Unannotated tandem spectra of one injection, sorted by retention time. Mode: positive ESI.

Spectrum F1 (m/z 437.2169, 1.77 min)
	70.0506: 86
	136.0767: 528
	140.0025: 79
	144.0892: 89
	146.0622: 67
	147.0653: 69
	159.0890: 104
	162.0856: 91
	183.1450: 94
	188.0732: 183
	189.0837: 64
	203.1041: 1000
	204.1104: 178
	205.0984: 79
	207.1118: 170
	227.0998: 59
	229.1540: 128
	230.1162: 94
	240.0544: 86
	261.1274: 79
	286.1514: 62
	310.9250: 123
	312.6695: 77
	326.2022: 81
	341.1980: 64
	350.1925: 84
	395.1195: 57
	410.1079: 74

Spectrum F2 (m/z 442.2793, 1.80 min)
	70.0691: 77
	71.0703: 21
	86.0968: 42
	87.1016: 24
	107.0512: 21
	118.0910: 25
	144.0894: 25
	146.0624: 26
	147.0821: 55
	157.1053: 21
	159.0893: 28
	171.1515: 36
	184.1126: 31
	185.0912: 27
	185.1702: 145
	186.1680: 54
	188.0704: 58
	211.1388: 32
	213.0907: 168
	213.1580: 45
	226.1178: 23
	227.1028: 32
	230.1169: 1000
	231.1148: 131
	232.1223: 33
	236.1013: 22
	244.1349: 117
	331.1484: 27

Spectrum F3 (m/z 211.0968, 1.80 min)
	70.0691: 24
	77.0365: 30
	118.0591: 29
	129.0491: 25
	155.0675: 56
	156.0729: 24
	166.0700: 34
	167.0597: 30
	168.0704: 1000
	169.0751: 110
	181.0706: 50
	182.0867: 119
	183.0947: 528
	184.0966: 80
	193.0840: 21
	194.0696: 29
	195.0463: 20
	196.0685: 368
	197.0711: 59

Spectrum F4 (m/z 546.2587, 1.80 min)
	70.0691: 180
	71.0703: 32
	88.0380: 42
	125.0761: 42
	142.0899: 36
	146.0624: 34
	157.0994: 159
	166.0617: 34
	168.0884: 39
	169.1031: 45
	170.0443: 34
	185.0930: 345
	186.0955: 47
	187.1106: 238
	203.1137: 51
	215.1408: 144
	217.0841: 73
	227.1239: 43
	230.1199: 74
	235.0960: 335
	236.1013: 54
	245.0807: 32
	314.1370: 58
	332.1480: 1000
	333.1526: 131
	372.1271: 35
	383.2130: 47
	474.2253: 35

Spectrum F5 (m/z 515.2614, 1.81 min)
	70.0629: 35
	98.0179: 34
	110.0728: 30
	127.0887: 75
	141.1009: 48
	147.0733: 37
	148.0590: 69
	155.0816: 189
	169.1010: 176
	170.0443: 62
	173.0915: 53
	183.1194: 60
	186.1257: 413
	187.1062: 60
	197.1259: 42
	205.0836: 79
	206.0849: 31
	214.1228: 45
	225.1162: 29
	230.0851: 32
	244.1264: 88
	247.1175: 30
	271.1092: 33
	284.1292: 73
	302.1395: 1000
	302.9859: 34
	303.1366: 157
	512.2545: 30

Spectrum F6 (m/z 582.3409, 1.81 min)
	70.0638: 51
	84.0819: 127
	129.1053: 717
	130.1148: 95
	171.0765: 52
	195.1060: 92
	209.1615: 57
	215.1433: 1000
	216.1440: 74
	225.1291: 57
	230.1649: 52
	235.0936: 54
	239.1543: 84
	240.1350: 293
	241.1460: 70
	243.1756: 51
	244.1241: 76
	254.1523: 141
	343.2401: 82
	350.1790: 65
	351.1673: 212
	352.1819: 79
	368.1850: 157
	415.1320: 62
	465.2539: 163
	468.2618: 62
	564.3115: 115
	565.2970: 76

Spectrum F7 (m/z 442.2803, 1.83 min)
	70.0663: 85
	86.0976: 75
	130.0510: 20
	133.0644: 32
	147.0796: 28
	185.1669: 122
	212.1049: 28
	213.0879: 245
	230.1179: 1000
	231.1192: 76
	244.1322: 107

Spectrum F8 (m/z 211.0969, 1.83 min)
	91.0534: 22
	155.0630: 23
	156.0824: 28
	168.0706: 1000
	169.0755: 107
	181.0786: 39
	182.0872: 32
	183.0938: 387
	184.0955: 48
	192.0756: 27
	193.0749: 39
	196.0652: 457
	197.0698: 110

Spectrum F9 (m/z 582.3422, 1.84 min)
	84.0818: 200
	129.1045: 1000
	169.1353: 57
	180.0812: 49
	189.0750: 54
	195.0807: 107
	212.1107: 101
	215.1425: 884
	216.1449: 156
	222.1162: 49
	225.1260: 86
	226.1582: 76
	227.1509: 50
	239.1487: 101
	240.1354: 404
	241.1250: 66
	267.1563: 51
	333.1550: 73
	343.2386: 170
	344.2449: 82
	350.1828: 74
	351.1676: 232
	352.1676: 100
	368.1889: 269
	465.2434: 230
	466.2470: 65
	564.3068: 65
	565.2993: 51

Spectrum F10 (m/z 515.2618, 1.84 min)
	70.0631: 64
	94.9253: 71
	96.0838: 62
	127.0897: 88
	129.1068: 95
	140.1081: 68
	141.1074: 90
	147.0760: 66
	148.0717: 68
	155.0855: 256
	156.1045: 60
	169.1026: 114
	173.0903: 104
	175.0928: 77
	186.1279: 304
	205.0834: 117
	214.1151: 86
	226.1212: 75
	230.1140: 88
	244.1396: 212
	272.1414: 62
	284.1406: 97
	302.1376: 1000
	303.1453: 128
	327.1585: 68
	369.1938: 64
	386.4133: 82
	508.2657: 90

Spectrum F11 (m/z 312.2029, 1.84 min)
	72.0809: 57
	86.0991: 86
	99.0553: 67
	116.0729: 94
	129.0634: 57
	148.0564: 36
	162.0937: 73
	169.1342: 109
	170.1438: 42
	179.1645: 42
	182.1200: 97
	196.1127: 92
	197.1226: 65
	201.0286: 46
	207.1290: 53
	213.1252: 1000
	214.1230: 332
	215.1492: 59
	217.1451: 52
	226.1787: 55
	244.1304: 50
	252.1423: 42
	256.1559: 40
	258.0671: 61
	268.0634: 42
	286.0652: 46
	299.1038: 52
	302.1540: 52

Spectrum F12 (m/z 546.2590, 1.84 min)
	102.0657: 62
	119.0854: 112
	140.1383: 69
	144.0816: 64
	147.0760: 79
	148.0758: 64
	155.0806: 90
	175.0759: 116
	185.0949: 67
	187.1110: 163
	197.1346: 69
	198.1292: 62
	203.1045: 165
	213.0869: 142
	215.1396: 1000
	226.0924: 64
	227.0948: 64
	229.1167: 99
	230.1164: 382
	235.0953: 253
	244.1272: 118
	245.0748: 150
	296.1239: 122
	304.1237: 66
	305.1305: 66
	316.1845: 176
	331.1601: 103
	332.1408: 214

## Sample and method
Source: Pseudomonas aeruginosa
Acquired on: microTOF LC
Preparation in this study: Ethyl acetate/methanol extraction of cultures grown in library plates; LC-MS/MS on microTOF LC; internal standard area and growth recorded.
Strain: PA14
Extract: ethyl acetate/methanol
Genotype: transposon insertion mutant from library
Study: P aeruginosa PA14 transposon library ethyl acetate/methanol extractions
